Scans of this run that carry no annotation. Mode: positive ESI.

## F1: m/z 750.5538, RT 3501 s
183.9988,10%
185.0886,5%
186.0628,4%
364.2825,8%
365.2599,4%
390.2065,13%
393.4158,4%
606.6730,4%
607.5748,31%
608.5543,30%
609.5862,100%
610.5277,4%
627.5940,3%
707.5823,13%

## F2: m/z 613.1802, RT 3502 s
149.0448,34%
221.0841,32%
222.0843,24%
223.0806,21%
283.0483,15%
285.0093,23%
286.0092,25%
287.0065,24%
300.0616,16%
301.0585,16%
355.0697,41%
356.0699,74%
357.0672,90%
358.0676,100%

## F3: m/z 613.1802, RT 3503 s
357.0795,6%
594.6036,67%
595.6000,100%
596.2811,6%

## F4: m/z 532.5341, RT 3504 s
264.2413,57%
265.2500,100%
266.2506,43%
285.2426,6%
309.3691,3%

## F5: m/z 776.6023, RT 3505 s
184.0661,59%
294.2732,13%
385.2314,23%
392.2238,100%
414.2093,12%
465.2652,13%
496.4336,6%
655.8759,5%
697.3407,26%
703.9397,12%
733.4618,49%
758.4843,53%

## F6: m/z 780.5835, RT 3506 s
262.2902,7%
390.3947,15%
391.3860,9%
392.3029,8%
393.3192,5%
394.3935,4%
442.4735,3%
588.6917,11%
599.2733,3%
600.5803,100%
602.6776,19%
618.6514,72%
639.6844,8%
762.6654,8%

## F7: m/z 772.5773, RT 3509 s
184.0205,100%
308.3673,8%
532.4292,8%
631.6813,48%
713.5450,13%
729.7368,5%

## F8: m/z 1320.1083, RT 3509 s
631.0343,45%
651.2635,41%
667.2075,55%
669.3872,82%
678.6019,53%
692.3917,100%
693.1409,81%
825.7725,99%
1101.7473,53%
1134.1130,46%
1209.8099,45%
1287.6628,57%
1289.8152,43%
1302.1533,57%

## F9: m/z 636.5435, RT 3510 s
184.0351,17%
271.1739,28%
307.3451,15%
308.2500,19%
314.1986,16%
339.8752,16%
379.3441,19%
496.2397,15%
572.7601,58%
579.3052,15%
591.7505,18%
601.2913,82%
618.7374,100%
619.4682,27%

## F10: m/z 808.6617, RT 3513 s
184.0732,100%
185.0768,11%
186.0777,8%
264.2683,20%

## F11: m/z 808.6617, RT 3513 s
184.0085,3%
264.1953,9%
527.4202,1%
616.7023,1%
627.5563,1%
628.6372,24%
629.6085,1%
630.6889,3%
646.7219,9%
667.6193,3%
749.6091,2%
790.6283,5%
808.6532,100%

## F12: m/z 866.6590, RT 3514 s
184.0041,100%
628.5220,4%
683.7450,4%
743.6201,4%
848.8201,3%

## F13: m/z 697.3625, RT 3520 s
305.2898,18%
311.3354,4%
323.2902,100%
339.9778,27%
680.2411,63%

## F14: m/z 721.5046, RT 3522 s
291.2429,68%
328.8039,19%
347.0349,33%
437.4204,30%
469.4385,39%
538.5323,70%
623.5359,36%
676.5598,24%
677.6389,79%
703.5254,100%

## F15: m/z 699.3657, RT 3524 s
305.2632,13%
306.3188,6%
307.2463,4%
323.2631,76%
324.2838,38%
325.3587,40%
340.0454,11%
341.0083,4%
342.0050,19%
387.1777,4%
681.5179,26%
682.3317,100%

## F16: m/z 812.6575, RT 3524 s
120.9660,8%
146.9817,5%
184.0731,100%
185.0766,10%
207.9977,45%
605.5493,10%
627.5302,4%

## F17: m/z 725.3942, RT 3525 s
163.8649,10%
386.4452,23%
412.3424,17%
441.1507,9%
459.3753,13%
469.3515,11%
579.4174,18%
601.5874,10%
627.5800,100%
664.6646,16%
667.2411,13%
681.5665,85%
695.4208,19%
712.0864,14%

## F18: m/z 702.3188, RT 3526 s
311.3658,3%
313.2848,14%
324.3183,8%
325.3411,8%
339.3884,21%
364.2419,100%
367.3151,4%
390.2541,79%
392.3235,12%
683.6169,7%
684.5148,52%
685.3875,8%

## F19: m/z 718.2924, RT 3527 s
95.0854,6%
97.1011,4%
109.1011,4%
121.1012,5%
135.1161,4%
184.0731,100%
265.2522,4%
325.2726,4%
326.2768,4%
339.2887,19%
340.2921,23%
341.2938,8%
577.5093,32%
577.5876,7%

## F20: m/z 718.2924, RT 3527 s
332.7650,24%
351.0798,10%
377.1966,55%
382.4279,37%
395.1982,25%
548.3364,34%
646.6753,19%
673.5458,33%
675.2648,22%
699.5011,100%
700.2939,48%

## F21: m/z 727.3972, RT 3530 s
446.3373,44%
482.8532,36%
484.4358,100%
566.1629,91%
602.5741,42%
603.4709,37%
629.6642,81%
690.6266,14%
714.1862,15%

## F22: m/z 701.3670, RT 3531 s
309.0537,16%
324.3214,93%
325.4044,53%
326.2108,11%
341.9247,12%
343.0772,14%
344.1738,11%
367.2578,8%
434.3705,10%
616.4975,15%
659.4745,24%
683.0551,60%
683.9329,54%
684.5778,100%

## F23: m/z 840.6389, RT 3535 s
184.0172,100%
524.4265,3%
655.6335,30%

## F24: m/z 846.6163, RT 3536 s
104.1070,5%
120.9659,8%
146.9816,22%
164.0083,7%
184.0732,100%
361.6595,3%
641.5862,7%
661.6113,12%
663.5674,14%
705.5690,13%
787.5613,18%

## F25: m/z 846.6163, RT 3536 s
550.3983,8%
555.3712,6%
605.4485,5%
661.7744,39%
705.5844,29%
706.5852,5%
723.5999,11%
748.3685,8%
757.8835,7%
759.4609,7%
787.6052,100%
788.5038,9%
803.6392,27%
828.7266,6%

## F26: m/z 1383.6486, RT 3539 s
590.3353,28%
619.4540,20%
634.7089,32%
732.5184,20%
757.4178,100%
806.4011,21%
823.7129,22%
878.5625,20%
939.6167,18%
1044.2988,54%
1045.6205,28%
1086.7900,20%
1267.0857,22%
1365.9027,55%

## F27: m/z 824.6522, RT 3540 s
184.1148,83%
484.4478,7%
641.5421,7%
642.4080,8%
644.8001,14%
681.6212,10%
682.7960,8%
683.7009,56%
764.7158,11%
765.6915,100%
766.6917,11%
779.7085,9%
781.5060,7%
807.6245,19%

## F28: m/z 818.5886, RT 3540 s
120.9660,19%
164.0080,27%
184.0730,100%
633.5754,7%
655.5651,16%
677.5466,44%
720.4978,3%
775.5207,6%

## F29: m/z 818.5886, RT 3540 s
399.4126,7%
441.4486,10%
633.6956,7%
656.7191,9%
677.5343,53%
678.5641,15%
695.7961,16%
775.5182,100%
776.6910,11%
784.1836,9%
788.9310,18%
800.5446,14%
802.0721,12%
818.5925,71%

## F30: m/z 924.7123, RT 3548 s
314.0796,26%
640.2219,43%
651.5356,37%
661.4009,74%
739.6249,72%
783.6558,66%
837.4562,100%
842.8330,22%
854.8341,30%
864.4875,57%
870.6787,43%
888.6660,22%
906.0061,23%
906.8070,73%

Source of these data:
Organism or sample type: Mus musculus
Acquired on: LTQ Orbitrap Velos
Preparation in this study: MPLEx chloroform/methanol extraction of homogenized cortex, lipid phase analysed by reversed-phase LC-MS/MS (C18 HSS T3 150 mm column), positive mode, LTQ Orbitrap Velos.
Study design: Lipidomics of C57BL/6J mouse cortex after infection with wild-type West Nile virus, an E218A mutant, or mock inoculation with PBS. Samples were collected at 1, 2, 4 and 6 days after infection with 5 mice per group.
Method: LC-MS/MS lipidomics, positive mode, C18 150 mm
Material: brain cortex
Time: 2 days
Extract: MPLEx chloroform/methanol, lipid phase
Strain: C57BL/6J
Treatment: West Nile virus E218A mutant
Project: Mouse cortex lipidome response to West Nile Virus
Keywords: omics, lipidomics, WNV
